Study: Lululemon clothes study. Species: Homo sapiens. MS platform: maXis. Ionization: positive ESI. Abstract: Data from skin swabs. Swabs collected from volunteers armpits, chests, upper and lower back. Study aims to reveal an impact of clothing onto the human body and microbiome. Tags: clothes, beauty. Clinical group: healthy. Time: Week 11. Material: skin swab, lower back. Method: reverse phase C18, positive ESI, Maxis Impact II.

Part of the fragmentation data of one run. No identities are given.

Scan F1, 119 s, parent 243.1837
86.098 = 39,
95.047 = 17,
101.063 = 23,
102.093 = 100,
103.089 = 22,
117.070 = 20,
119.089 = 18,
123.112 = 37,
132.101 = 20,
143.104 = 16,
165.089 = 16,
167.104 = 16,
183.028 = 12,
183.099 = 71,
184.158 = 13,
185.097 = 13,
188.082 = 17,
199.064 = 11,
206.087 = 8,
224.166 = 15,
225.109 = 13,
225.145 = 8,
234.086 = 12,
235.113 = 32,
243.185 = 76

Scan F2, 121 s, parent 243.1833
95.085 = 12,
101.095 = 12,
102.092 = 100,
103.086 = 8,
111.050 = 11,
117.992 = 9,
123.116 = 41,
129.110 = 11,
137.042 = 9,
143.104 = 13,
146.078 = 9,
148.022 = 10,
148.119 = 9,
149.094 = 9,
154.057 = 9,
165.093 = 9,
165.122 = 15,
167.109 = 8,
168.060 = 9,
182.121 = 11,
183.063 = 9,
183.101 = 30,
191.100 = 11,
224.142 = 12,
226.162 = 11,
227.095 = 12,
227.140 = 10,
243.184 = 76

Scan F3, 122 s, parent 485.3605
102.088 = 11,
106.886 = 10,
139.028 = 11,
139.045 = 10,
190.108 = 14,
193.079 = 14,
199.100 = 15,
201.057 = 10,
222.063 = 16,
223.102 = 12,
225.106 = 20,
239.076 = 13,
240.071 = 14,
265.151 = 10,
267.093 = 24,
283.075 = 13,
283.098 = 18,
283.155 = 28,
286.149 = 11,
297.133 = 13,
299.145 = 12,
305.144 = 11,
320.029 = 13,
340.129 = 13,
354.082 = 13,
468.068 = 18,
469.176 = 11,
485.359 = 100

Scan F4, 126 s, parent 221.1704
93.071 = 20,
102.091 = 36,
102.121 = 27,
110.030 = 9,
123.120 = 54,
130.977 = 15,
153.961 = 4,
166.078 = 23,
167.071 = 31,
186.083 = 19,
187.130 = 9,
192.080 = 14,
193.124 = 23,
203.102 = 14,
204.100 = 16,
205.171 = 13,
221.170 = 100

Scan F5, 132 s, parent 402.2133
126.051 = 23,
154.052 = 30,
168.066 = 17,
180.061 = 27,
181.048 = 21,
184.067 = 22,
187.100 = 15,
202.108 = 56,
203.114 = 35,
233.079 = 21,
241.119 = 15,
253.143 = 21,
283.170 = 17,
285.123 = 22,
290.068 = 21,
295.126 = 18,
297.196 = 20,
309.148 = 20,
342.146 = 17,
356.219 = 19,
361.183 = 20,
383.132 = 26,
383.195 = 21,
384.244 = 25,
385.135 = 20,
386.257 = 24,
400.199 = 41,
402.215 = 100

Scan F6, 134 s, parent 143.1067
98.107 = 26,
99.086 = 11,
125.002 = 31,
125.040 = 24,
143.109 = 100

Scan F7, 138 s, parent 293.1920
95.088 = 18,
98.972 = 17,
99.039 = 16,
102.092 = 77,
107.069 = 14,
111.098 = 17,
123.117 = 44,
143.054 = 16,
145.105 = 13,
153.031 = 18,
162.074 = 15,
171.105 = 15,
174.098 = 16,
184.153 = 15,
185.079 = 17,
193.137 = 74,
197.122 = 15,
200.068 = 14,
201.154 = 14,
202.073 = 18,
202.107 = 100,
204.142 = 16,
233.086 = 16,
249.120 = 14,
250.136 = 15,
252.140 = 17,
274.075 = 17,
293.193 = 55

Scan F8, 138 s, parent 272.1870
95.868 = 15,
97.065 = 18,
101.021 = 22,
105.070 = 19,
123.082 = 17,
127.080 = 20,
133.099 = 18,
140.144 = 17,
145.050 = 17,
149.097 = 20,
159.966 = 20,
160.135 = 16,
170.122 = 23,
184.048 = 25,
197.122 = 19,
202.107 = 14,
211.083 = 26,
219.053 = 16,
228.165 = 14,
234.123 = 15,
237.150 = 13,
242.991 = 14,
252.197 = 21,
253.109 = 14,
255.084 = 19,
263.122 = 16,
268.052 = 23,
272.188 = 100

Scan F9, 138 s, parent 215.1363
86.047 = 6,
98.070 = 9,
99.049 = 12,
111.058 = 9,
113.036 = 12,
113.061 = 11,
127.046 = 15,
127.114 = 8,
130.122 = 9,
139.075 = 9,
139.109 = 9,
151.074 = 12,
152.072 = 11,
154.122 = 11,
155.107 = 20,
172.073 = 4,
186.958 = 6,
194.097 = 11,
197.155 = 11,
198.130 = 9,
205.105 = 13,
215.133 = 100

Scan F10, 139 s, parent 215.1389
85.041 = 12,
98.021 = 12,
153.092 = 12,
155.082 = 16,
155.107 = 19,
157.110 = 10,
173.112 = 9,
179.065 = 8,
179.108 = 5,
181.078 = 5,
194.072 = 12,
197.083 = 11,
197.139 = 12,
203.063 = 12,
204.080 = 16,
215.138 = 100

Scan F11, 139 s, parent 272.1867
79.051 = 14,
123.123 = 24,
146.052 = 14,
166.074 = 11,
167.022 = 16,
167.957 = 15,
169.079 = 10,
171.128 = 12,
173.114 = 9,
175.143 = 8,
183.090 = 10,
184.137 = 13,
186.088 = 16,
191.123 = 13,
192.154 = 8,
202.106 = 18,
210.130 = 14,
211.089 = 10,
221.071 = 9,
227.147 = 8,
228.165 = 10,
250.149 = 9,
253.164 = 12,
255.128 = 10,
256.156 = 14,
257.148 = 9,
257.244 = 12,
272.186 = 100

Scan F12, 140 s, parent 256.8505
99.045 = 15,
102.092 = 57,
123.118 = 100,
137.065 = 37,
137.098 = 15,
145.019 = 20,
145.050 = 24,
159.061 = 16,
161.094 = 16,
162.086 = 17,
163.069 = 18,
165.094 = 15,
169.097 = 16,
173.130 = 24,
176.093 = 20,
181.081 = 18,
183.093 = 20,
193.137 = 20,
202.111 = 30,
203.111 = 34,
211.089 = 14,
213.113 = 21,
214.141 = 20,
221.118 = 26,
240.118 = 16,
255.124 = 16,
255.146 = 15,
256.848 = 66

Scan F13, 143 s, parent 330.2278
93.073 = 11,
101.023 = 12,
102.092 = 13,
116.068 = 9,
120.076 = 12,
123.095 = 12,
123.115 = 11,
124.065 = 13,
129.056 = 10,
130.117 = 11,
136.079 = 21,
143.111 = 11,
149.060 = 23,
153.129 = 9,
175.037 = 10,
187.075 = 10,
195.177 = 12,
199.058 = 10,
230.138 = 23,
231.145 = 13,
258.132 = 15,
269.129 = 18,
282.071 = 12,
286.082 = 12,
292.041 = 12,
296.204 = 10,
328.196 = 12,
330.227 = 100

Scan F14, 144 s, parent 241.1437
95.083 = 34,
102.098 = 53,
106.041 = 51,
109.100 = 75,
121.068 = 42,
125.047 = 42,
132.085 = 70,
149.097 = 34,
155.112 = 45,
158.992 = 68,
162.086 = 42,
165.084 = 62,
167.068 = 79,
178.083 = 42,
181.055 = 43,
183.096 = 49,
199.156 = 36,
201.075 = 49,
201.134 = 58,
206.141 = 42,
207.066 = 62,
207.137 = 64,
223.011 = 34,
223.133 = 100,
223.168 = 53,
225.074 = 62,
225.111 = 49,
227.113 = 36

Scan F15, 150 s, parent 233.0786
95.086 = 29,
101.059 = 10,
139.073 = 15,
142.086 = 11,
147.052 = 9,
148.046 = 12,
160.082 = 7,
193.000 = 3,
193.091 = 12,
197.066 = 21,
198.130 = 18,
198.152 = 5,
206.056 = 11,
211.072 = 12,
215.121 = 12,
216.054 = 10,
216.107 = 21,
225.971 = 6,
233.080 = 100

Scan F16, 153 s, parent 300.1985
77.026 = 20,
99.051 = 16,
102.093 = 67,
115.040 = 17,
123.118 = 50,
129.106 = 15,
151.069 = 18,
157.060 = 18,
159.065 = 23,
187.059 = 14,
189.127 = 14,
191.117 = 18,
193.008 = 16,
193.139 = 44,
194.141 = 19,
202.108 = 70,
203.072 = 26,
203.107 = 15,
216.121 = 79,
217.131 = 22,
228.123 = 13,
239.092 = 15,
243.140 = 14,
245.081 = 14,
251.151 = 14,
256.111 = 15,
284.182 = 15,
300.200 = 100

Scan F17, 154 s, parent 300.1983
91.055 = 13,
102.095 = 40,
115.035 = 17,
123.117 = 33,
127.044 = 19,
139.116 = 13,
145.047 = 13,
149.060 = 27,
151.049 = 13,
162.084 = 13,
173.125 = 13,
184.064 = 16,
187.076 = 13,
193.137 = 13,
202.110 = 60,
203.069 = 57,
206.145 = 16,
207.101 = 16,
214.156 = 16,
216.121 = 41,
224.140 = 13,
239.037 = 13,
245.116 = 39,
246.116 = 17,
267.134 = 16,
281.059 = 13,
283.141 = 13,
300.197 = 100

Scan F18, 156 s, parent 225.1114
81.070 = 38,
84.914 = 28,
95.047 = 41,
95.086 = 39,
99.041 = 43,
105.033 = 28,
107.082 = 37,
109.063 = 22,
120.093 = 23,
127.084 = 39,
135.086 = 30,
139.066 = 41,
145.110 = 38,
148.119 = 48,
164.098 = 28,
166.076 = 27,
167.122 = 30,
172.055 = 22,
178.083 = 33,
179.145 = 33,
191.137 = 30,
191.192 = 37,
207.106 = 52,
207.132 = 34,
209.114 = 27,
209.153 = 34,
213.893 = 40,
225.109 = 100

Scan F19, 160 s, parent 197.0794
112.118 = 8,
122.068 = 14,
139.040 = 5,
139.110 = 21,
155.070 = 12,
165.097 = 13,
180.111 = 12,
197.076 = 100

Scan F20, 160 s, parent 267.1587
95.091 = 12,
111.089 = 11,
123.119 = 12,
135.125 = 15,
145.100 = 10,
147.025 = 13,
149.092 = 12,
161.137 = 11,
171.079 = 15,
177.119 = 11,
181.107 = 14,
189.093 = 10,
189.117 = 14,
200.062 = 11,
203.036 = 10,
207.109 = 10,
208.096 = 11,
211.112 = 9,
222.158 = 10,
231.139 = 18,
233.134 = 10,
249.110 = 11,
249.166 = 14,
251.046 = 12,
251.084 = 10,
251.122 = 11,
265.142 = 15,
267.156 = 100

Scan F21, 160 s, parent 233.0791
95.086 = 19,
98.050 = 14,
113.065 = 22,
116.032 = 13,
123.082 = 18,
125.072 = 12,
125.098 = 11,
131.109 = 21,
154.072 = 5,
155.106 = 41,
156.823 = 8,
161.116 = 18,
172.101 = 17,
195.124 = 12,
211.039 = 12,
215.094 = 11,
217.103 = 16,
217.140 = 52,
218.081 = 6,
223.047 = 15,
233.075 = 100

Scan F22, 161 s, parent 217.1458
97.099 = 16,
97.118 = 14,
101.067 = 9,
113.088 = 14,
125.097 = 19,
128.105 = 14,
139.121 = 21,
146.832 = 3,
156.133 = 10,
169.051 = 17,
173.075 = 6,
173.135 = 14,
181.128 = 9,
183.103 = 16,
186.120 = 10,
187.032 = 18,
189.069 = 17,
190.996 = 13,
199.096 = 34,
200.020 = 9,
201.106 = 19,
217.143 = 100

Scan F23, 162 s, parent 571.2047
95.010 = 14,
162.068 = 12,
167.068 = 12,
168.071 = 13,
169.056 = 13,
181.051 = 100,
182.051 = 14,
199.072 = 22,
248.140 = 14,
249.088 = 13,
257.151 = 15,
258.142 = 20,
282.131 = 13,
293.090 = 13,
301.088 = 14,
309.160 = 14,
325.095 = 13,
327.142 = 14,
339.180 = 16,
343.107 = 27,
355.073 = 15,
381.139 = 13,
384.193 = 14,
389.170 = 13,
392.118 = 13,
406.186 = 14,
460.205 = 19,
512.236 = 15

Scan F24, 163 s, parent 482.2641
95.051 = 20,
116.984 = 28,
168.849 = 22,
177.090 = 29,
187.075 = 20,
187.130 = 23,
203.071 = 24,
206.090 = 20,
225.095 = 22,
238.107 = 22,
239.084 = 48,
240.090 = 28,
249.213 = 24,
261.120 = 22,
265.142 = 31,
266.177 = 21,
267.156 = 100,
268.133 = 20,
268.168 = 20,
277.199 = 25,
281.135 = 34,
303.109 = 22,
320.115 = 23,
329.108 = 25,
373.148 = 23,
400.650 = 23,
405.167 = 23,
482.261 = 49

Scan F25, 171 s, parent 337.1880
97.065 = 13,
109.061 = 11,
121.036 = 10,
139.050 = 9,
139.118 = 28,
156.139 = 20,
167.071 = 10,
169.084 = 12,
175.051 = 10,
181.026 = 9,
182.116 = 16,
190.103 = 9,
199.145 = 18,
200.130 = 10,
215.080 = 9,
231.098 = 9,
249.110 = 11,
259.084 = 9,
260.127 = 12,
276.060 = 10,
277.150 = 10,
305.075 = 13,
318.084 = 13,
319.172 = 27,
335.070 = 14,
335.121 = 10,
335.160 = 17,
337.187 = 100

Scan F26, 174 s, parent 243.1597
93.071 = 98,
97.104 = 50,
109.098 = 52,
110.976 = 32,
114.092 = 61,
123.111 = 31,
147.120 = 47,
150.101 = 45,
167.105 = 48,
171.102 = 35,
179.108 = 29,
179.145 = 26,
181.955 = 39,
185.118 = 39,
189.127 = 29,
193.022 = 52,
207.140 = 42,
208.142 = 55,
209.114 = 35,
219.020 = 45,
224.101 = 34,
225.110 = 37,
225.150 = 100,
227.129 = 53

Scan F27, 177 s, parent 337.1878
95.045 = 16,
107.088 = 14,
113.094 = 19,
137.032 = 16,
137.065 = 17,
139.113 = 26,
153.092 = 19,
157.015 = 16,
169.037 = 17,
172.002 = 17,
177.069 = 17,
185.021 = 19,
192.087 = 18,
202.095 = 17,
231.149 = 20,
241.152 = 15,
254.160 = 14,
258.087 = 15,
259.146 = 29,
261.145 = 20,
273.109 = 17,
277.151 = 17,
278.158 = 15,
290.124 = 17,
319.167 = 20,
321.138 = 16,
321.170 = 14,
337.187 = 100

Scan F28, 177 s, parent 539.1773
127.111 = 18,
151.039 = 17,
159.080 = 16,
163.081 = 17,
174.069 = 17,
175.034 = 19,
181.026 = 21,
181.050 = 100,
182.053 = 16,
193.090 = 22,
197.079 = 18,
203.070 = 20,
205.050 = 16,
219.101 = 42,
220.115 = 17,
225.124 = 24,
227.089 = 17,
251.103 = 16,
259.086 = 20,
267.160 = 33,
273.040 = 17,
309.161 = 31,
343.109 = 43,
358.658 = 20,
366.194 = 17,
375.136 = 27,
426.917 = 20,
470.281 = 17

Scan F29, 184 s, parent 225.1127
93.071 = 26,
98.977 = 30,
99.047 = 34,
107.049 = 27,
109.109 = 24,
111.060 = 32,
121.104 = 33,
126.103 = 24,
145.105 = 20,
153.090 = 21,
161.099 = 12,
166.094 = 24,
179.069 = 24,
179.107 = 26,
183.983 = 17,
185.968 = 26,
189.074 = 27,
189.094 = 29,
189.129 = 13,
190.127 = 30,
193.082 = 30,
195.133 = 21,
202.039 = 19,
206.070 = 20,
207.136 = 47,
207.163 = 20,
209.159 = 37,
225.110 = 100

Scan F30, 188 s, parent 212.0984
85.064 = 68,
105.022 = 34,
109.055 = 47,
109.101 = 59,
113.063 = 51,
119.082 = 42,
122.107 = 26,
123.070 = 47,
123.117 = 60,
124.067 = 53,
127.117 = 53,
133.103 = 55,
135.115 = 64,
149.055 = 92,
150.064 = 51,
153.099 = 45,
167.066 = 100,
175.150 = 64,
176.153 = 38,
177.077 = 34,
193.155 = 51,
194.162 = 91,
195.099 = 92,
197.112 = 32
